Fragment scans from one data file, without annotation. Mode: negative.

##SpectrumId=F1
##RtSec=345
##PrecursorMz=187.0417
Ion m/z	int
114.9362	35
135.0816	3
178.8805	100
179.0577	7
179.0712	11
$$$$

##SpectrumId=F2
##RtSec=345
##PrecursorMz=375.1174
Ion m/z	int
77.9653	5
83.0501	12
122.0610	14
134.0608	4
136.0766	5
148.0767	24
155.1075	7
157.0867	4
160.0641	15
188.1077	5
189.1031	7
190.0871	14
203.0824	34
206.9812	63
208.0347	5
231.1135	19
232.9245	44
254.1058	16
269.1289	17
287.0073	32
330.8470	20
331.1913	100
$$$$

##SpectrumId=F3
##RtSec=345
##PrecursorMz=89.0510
Ion m/z	int
87.0087	100
$$$$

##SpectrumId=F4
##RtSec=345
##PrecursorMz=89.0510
Ion m/z	int
87.0087	100
$$$$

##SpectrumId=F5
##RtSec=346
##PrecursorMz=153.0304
Ion m/z	int
89.0243	13
147.0199	100
147.0281	24
147.0451	54
$$$$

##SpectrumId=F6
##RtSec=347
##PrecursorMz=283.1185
Ion m/z	int
216.0898	5
261.0958	100
$$$$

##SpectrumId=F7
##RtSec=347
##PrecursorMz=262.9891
Ion m/z	int
202.0744	11
247.0804	100
$$$$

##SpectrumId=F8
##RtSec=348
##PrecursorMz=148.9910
Ion m/z	int
106.9327	2
145.0405	4
146.0246	100
$$$$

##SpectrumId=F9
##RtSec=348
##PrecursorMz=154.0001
Ion m/z	int
89.0244	100
130.9805	6
148.9911	7
149.0772	5
149.9944	5
$$$$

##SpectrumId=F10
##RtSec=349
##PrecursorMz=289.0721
Ion m/z	int
85.8629	4
89.0770	3
94.9346	3
96.9600	17
135.0485	6
145.0619	23
163.0992	4
196.9181	3
204.1255	4
263.1290	16
264.1295	100
264.1607	6
$$$$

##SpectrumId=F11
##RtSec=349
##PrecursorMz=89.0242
Ion m/z	int
87.0087	2
89.0243	100
$$$$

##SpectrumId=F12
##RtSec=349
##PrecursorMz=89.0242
Ion m/z	int
87.0087	2
89.0243	100
$$$$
